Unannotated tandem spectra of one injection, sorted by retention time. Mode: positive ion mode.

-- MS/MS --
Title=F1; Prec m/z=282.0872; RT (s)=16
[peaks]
m=119.0205;h=1252 / m=127.0373;h=2866 / m=131.0195;h=1525 / m=138.0338;h=1412 / m=143.0186;h=5405
m=144.0341;h=1478 / m=147.0390;h=2708 / m=153.0397;h=1960 / m=155.0180;h=6279 / m=161.0305;h=5605
m=162.0371;h=1383 / m=167.0196;h=1383 / m=173.0282;h=10000 / m=174.0315;h=2258 / m=175.0269;h=1621
m=183.0490;h=3792 / m=185.0296;h=5225 / m=191.0416;h=1483 / m=192.0562;h=4944 / m=203.0395;h=4998
m=221.0510;h=4341 / m=239.0629;h=2098

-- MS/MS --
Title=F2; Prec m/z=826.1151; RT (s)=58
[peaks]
m=188.0703;h=2106 / m=189.0758;h=286 / m=203.0524;h=179 / m=205.0979;h=1511 / m=206.0996;h=278
m=621.8952;h=149 / m=622.0303;h=10000 / m=623.0339;h=1562 / m=624.0270;h=202 / m=644.0013;h=170

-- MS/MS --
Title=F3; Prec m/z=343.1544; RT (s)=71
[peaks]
m=105.0344;h=1144 / m=123.0441;h=717 / m=133.0273;h=565 / m=151.0382;h=381 / m=163.0736;h=490
m=179.0340;h=10000 / m=180.0372;h=1165

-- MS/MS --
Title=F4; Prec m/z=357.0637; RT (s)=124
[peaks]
m=117.0349;h=404 / m=129.0690;h=355 / m=131.0839;h=414 / m=135.0450;h=1494 / m=141.0701;h=312
m=142.0764;h=468 / m=143.0847;h=456 / m=145.0278;h=1545 / m=155.0855;h=308 / m=157.0642;h=299
m=157.1009;h=521 / m=159.0804;h=720 / m=163.0388;h=10000 / m=164.0426;h=1259 / m=167.0857;h=511
m=170.0744;h=378 / m=171.0802;h=415 / m=185.0956;h=1180 / m=187.0762;h=403 / m=187.1127;h=364
m=195.0813;h=626 / m=213.0911;h=788

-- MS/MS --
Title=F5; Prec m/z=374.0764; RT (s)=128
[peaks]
m=117.0338;h=894 / m=124.9888;h=346 / m=135.0440;h=1855 / m=145.0287;h=1066 / m=163.0391;h=10000
m=164.0430;h=733 / m=185.0142;h=267 / m=189.0064;h=328 / m=197.0430;h=334 / m=203.0218;h=285
m=213.0076;h=390 / m=215.0533;h=369 / m=231.0163;h=559 / m=237.0066;h=441 / m=249.0276;h=663
m=255.0177;h=940 / m=267.0380;h=345 / m=273.0275;h=1875 / m=274.0312;h=300 / m=323.0457;h=300
m=341.0499;h=341 / m=359.0723;h=316

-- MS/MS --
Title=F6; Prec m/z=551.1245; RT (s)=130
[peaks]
m=135.0438;h=543 / m=145.0276;h=479 / m=163.0389;h=10000 / m=164.0418;h=1144 / m=185.0103;h=258
m=231.0171;h=399 / m=249.0275;h=671 / m=255.0183;h=267 / m=273.0258;h=621 / m=341.0524;h=253
m=349.0648;h=219 / m=361.0471;h=208 / m=374.0724;h=256 / m=387.0587;h=397 / m=393.0454;h=476
m=405.0692;h=752 / m=411.0602;h=1423 / m=412.0588;h=233 / m=423.0821;h=210 / m=429.0708;h=1986
m=430.0760;h=315 / m=447.0839;h=288

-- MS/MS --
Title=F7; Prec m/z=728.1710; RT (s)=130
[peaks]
m=163.0388;h=3457 / m=164.0414;h=348 / m=215.0508;h=175 / m=355.1016;h=464 / m=356.1058;h=125
m=359.0728;h=168 / m=374.0759;h=702 / m=377.0847;h=10000 / m=378.0876;h=1240 / m=379.0915;h=213
m=411.0638;h=120 / m=429.0685;h=188 / m=551.1216;h=148 / m=551.6261;h=155 / m=567.1021;h=134
m=585.1159;h=337 / m=586.1186;h=112

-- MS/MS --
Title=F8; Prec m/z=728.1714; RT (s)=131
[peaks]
m=163.0389;h=3643 / m=164.0430;h=350 / m=185.0225;h=115 / m=215.0536;h=187 / m=355.1031;h=540
m=356.1075;h=112 / m=359.0733;h=228 / m=374.0768;h=576 / m=377.0848;h=10000 / m=378.0884;h=1357
m=411.0616;h=177 / m=429.0719;h=238 / m=551.1238;h=173 / m=551.6240;h=101 / m=567.1033;h=135
m=585.1130;h=366 / m=586.1224;h=106

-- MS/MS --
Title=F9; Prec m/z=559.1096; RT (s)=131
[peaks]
m=135.0443;h=550 / m=145.0268;h=655 / m=163.0387;h=10000 / m=164.0416;h=1187 / m=252.9815;h=337
m=302.9922;h=205 / m=330.9873;h=507 / m=337.0959;h=248 / m=344.9928;h=237 / m=363.0242;h=369
m=373.0019;h=229 / m=378.9920;h=1046 / m=391.0060;h=512 / m=409.0220;h=1434 / m=410.0257;h=639
m=411.0247;h=353 / m=427.0316;h=501

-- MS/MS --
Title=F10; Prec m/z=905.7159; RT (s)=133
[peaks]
m=163.0388;h=10000 / m=164.0393;h=782 / m=374.0761;h=9810 / m=375.0786;h=1061 / m=377.0850;h=249
m=383.0828;h=476 / m=405.0751;h=256 / m=411.0476;h=226 / m=429.0699;h=340 / m=551.1226;h=6455
m=551.6264;h=3164 / m=552.1241;h=1226 / m=552.6237;h=442 / m=553.1226;h=220 / m=567.1041;h=647
m=585.1160;h=2255 / m=586.1202;h=693 / m=603.1271;h=391 / m=747.1469;h=3162 / m=748.1471;h=894
m=749.1619;h=351 / m=751.1379;h=201

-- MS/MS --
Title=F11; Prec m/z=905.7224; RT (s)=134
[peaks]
m=163.0386;h=10000 / m=164.0424;h=1236 / m=374.0760;h=8770 / m=375.0791;h=855 / m=383.0777;h=408
m=405.0641;h=250 / m=411.0596;h=459 / m=429.0670;h=332 / m=551.1229;h=5732 / m=551.6245;h=2646
m=552.1288;h=1501 / m=552.6265;h=339 / m=555.0828;h=370 / m=567.0994;h=682 / m=585.1121;h=1412
m=586.1147;h=487 / m=587.1182;h=286 / m=591.1055;h=404 / m=603.1223;h=332 / m=747.1434;h=3042
m=748.1579;h=958 / m=749.1507;h=356

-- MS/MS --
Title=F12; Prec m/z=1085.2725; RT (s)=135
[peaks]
m=163.0387;h=1306 / m=164.0418;h=123 / m=374.0757;h=1316 / m=375.0783;h=172 / m=377.0845;h=10000
m=378.0879;h=1866 / m=379.0894;h=165 / m=551.1228;h=2092 / m=551.6252;h=966 / m=552.1305;h=264
m=552.6319;h=134 / m=553.1245;h=127 / m=585.1160;h=175 / m=747.1459;h=402 / m=748.1482;h=141

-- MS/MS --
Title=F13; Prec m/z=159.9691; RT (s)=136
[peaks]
m=61.0092;h=520 / m=89.0394;h=10000 / m=95.0492;h=611 / m=105.0442;h=1819 / m=117.0332;h=3157
m=134.0359;h=526 / m=135.0431;h=3809 / m=145.0267;h=682

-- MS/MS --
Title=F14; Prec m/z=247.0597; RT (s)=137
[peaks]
m=89.0381;h=1121 / m=117.0338;h=2169 / m=135.0428;h=3857 / m=143.0009;h=541 / m=144.9586;h=561
m=145.0281;h=2517 / m=158.9737;h=1188 / m=163.0387;h=10000 / m=164.0423;h=1108 / m=182.9748;h=614
m=185.0100;h=507 / m=200.9841;h=2217 / m=218.9933;h=928

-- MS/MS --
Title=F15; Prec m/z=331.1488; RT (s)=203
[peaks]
m=105.0352;h=1573 / m=129.0706;h=527 / m=149.0595;h=10000 / m=150.0626;h=1146 / m=273.0401;h=553

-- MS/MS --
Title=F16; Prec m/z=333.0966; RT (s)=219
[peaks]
m=105.0356;h=1901 / m=120.0825;h=1740 / m=141.0701;h=526 / m=149.0598;h=10000 / m=150.0619;h=1255
m=154.0797;h=867 / m=159.0808;h=640 / m=169.1021;h=1285 / m=182.0744;h=568 / m=187.1112;h=490
m=197.0952;h=706 / m=215.1057;h=562 / m=217.0575;h=484 / m=244.1097;h=490 / m=273.0397;h=2385

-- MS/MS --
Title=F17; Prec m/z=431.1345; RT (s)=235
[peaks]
m=86.0964;h=450 / m=97.0305;h=406 / m=107.0491;h=10000 / m=108.0521;h=1294 / m=109.0293;h=320
m=127.0397;h=620 / m=173.1263;h=811 / m=201.1197;h=426 / m=267.1211;h=2546 / m=268.1233;h=539
m=279.0864;h=333 / m=301.1046;h=353 / m=303.0461;h=328 / m=317.0724;h=799 / m=429.1747;h=3184

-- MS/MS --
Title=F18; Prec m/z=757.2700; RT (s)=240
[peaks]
m=159.0814;h=148 / m=171.0814;h=919 / m=172.0845;h=262 / m=179.1083;h=120 / m=189.0928;h=503
m=189.1262;h=149 / m=199.1119;h=643 / m=200.1158;h=105 / m=217.1222;h=1132 / m=218.1258;h=157
m=227.1081;h=153 / m=243.1021;h=137 / m=245.1171;h=1603 / m=246.1207;h=245 / m=261.1103;h=339
m=263.1277;h=10000 / m=264.1314;h=1379 / m=265.1329;h=116 / m=337.0992;h=107 / m=425.1769;h=172
m=447.1658;h=793 / m=448.1650;h=215

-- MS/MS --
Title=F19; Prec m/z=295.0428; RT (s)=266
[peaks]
m=117.0319;h=510 / m=135.0442;h=3667 / m=145.0297;h=2255 / m=163.0389;h=10000

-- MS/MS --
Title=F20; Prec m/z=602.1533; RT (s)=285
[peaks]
m=107.0491;h=10000 / m=108.0529;h=642 / m=127.0377;h=721 / m=163.0363;h=327 / m=175.0367;h=255
m=245.0333;h=470 / m=251.0295;h=285 / m=269.0303;h=251 / m=279.0860;h=384 / m=287.0435;h=261
m=301.0623;h=397 / m=333.0616;h=420 / m=367.1208;h=255 / m=413.1253;h=321 / m=427.0708;h=327
m=453.1137;h=2773

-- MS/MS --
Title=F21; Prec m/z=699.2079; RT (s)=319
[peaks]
m=95.0510;h=395 / m=107.0488;h=10000 / m=108.0537;h=556 / m=127.0397;h=2495 / m=163.0403;h=602
m=187.0780;h=345 / m=213.0910;h=1204 / m=215.0702;h=2169 / m=216.0726;h=502 / m=243.0665;h=644
m=261.0770;h=322 / m=321.1132;h=713 / m=644.0055;h=337

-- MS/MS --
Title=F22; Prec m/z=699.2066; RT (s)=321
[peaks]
m=107.0494;h=10000 / m=127.0383;h=1293 / m=151.0369;h=483 / m=163.0430;h=527 / m=213.0914;h=1670
m=215.0709;h=2642 / m=233.0786;h=709 / m=243.0628;h=797 / m=261.0772;h=829

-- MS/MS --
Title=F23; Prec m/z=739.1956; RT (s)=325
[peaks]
m=107.0501;h=2720 / m=301.0668;h=632 / m=435.1031;h=773 / m=436.1149;h=584 / m=561.1103;h=724
m=587.1538;h=4143 / m=588.1616;h=657 / m=589.1683;h=541 / m=739.2001;h=10000

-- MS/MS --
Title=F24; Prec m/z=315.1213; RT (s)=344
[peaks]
m=95.0490;h=345 / m=105.0338;h=3586 / m=149.0590;h=10000 / m=150.0625;h=1171

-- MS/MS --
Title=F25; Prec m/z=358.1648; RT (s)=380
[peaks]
m=98.9759;h=901 / m=131.0002;h=2939 / m=147.0309;h=1818 / m=149.0119;h=3774 / m=156.0360;h=10000
m=158.9952;h=1339 / m=167.0228;h=2311 / m=170.9974;h=751 / m=177.0077;h=1810 / m=189.0071;h=1017
m=191.0253;h=1656 / m=203.0241;h=804 / m=217.0369;h=826 / m=219.0194;h=837 / m=228.0582;h=2053
m=237.0615;h=740 / m=277.1391;h=2371 / m=293.0536;h=1832 / m=311.0632;h=2203 / m=317.1789;h=1665
m=335.1872;h=2700 / m=358.1647;h=1759

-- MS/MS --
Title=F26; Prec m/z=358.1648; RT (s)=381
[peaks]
m=97.0294;h=999 / m=98.9757;h=1355 / m=131.0010;h=4243 / m=147.0320;h=1552 / m=149.0125;h=4558
m=156.0362;h=10000 / m=158.9969;h=1332 / m=167.0236;h=2421 / m=177.0069;h=2568 / m=191.0259;h=1835
m=203.0210;h=1005 / m=219.0177;h=1279 / m=228.0580;h=2404 / m=233.0363;h=1088 / m=237.0605;h=1523
m=277.1377;h=3103 / m=279.0416;h=1177 / m=293.0559;h=1671 / m=311.0658;h=2800 / m=317.1784;h=2018
m=335.1898;h=2195 / m=358.1636;h=1724

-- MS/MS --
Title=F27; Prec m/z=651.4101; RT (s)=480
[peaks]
m=155.1069;h=855 / m=173.1166;h=584 / m=229.1436;h=1737 / m=261.2236;h=493 / m=335.2577;h=855
m=337.1049;h=10000 / m=338.1115;h=2073 / m=339.1127;h=476 / m=369.2425;h=595 / m=387.2506;h=676
m=479.2975;h=536 / m=597.3793;h=665 / m=598.3935;h=519 / m=615.3911;h=433 / m=633.3971;h=1553
m=634.4020;h=547 / m=651.4099;h=617

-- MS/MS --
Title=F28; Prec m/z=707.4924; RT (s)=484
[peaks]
m=365.1324;h=435 / m=707.4937;h=10000

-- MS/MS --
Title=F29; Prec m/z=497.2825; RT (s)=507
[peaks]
m=163.0412;h=512 / m=441.2166;h=878 / m=494.5673;h=10000 / m=495.5674;h=5996 / m=497.2869;h=8008

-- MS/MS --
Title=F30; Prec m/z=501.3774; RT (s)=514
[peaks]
m=163.0397;h=457 / m=501.3780;h=10000

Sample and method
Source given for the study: food metagenome
Mass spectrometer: maXis
Preparation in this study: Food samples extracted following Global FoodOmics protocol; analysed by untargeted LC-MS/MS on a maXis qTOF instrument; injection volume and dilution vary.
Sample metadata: method: dilution 1x; material: red leaf lettuce
Dataset: GFOP - subsets - Qemistree
Tags: food, global foodomics
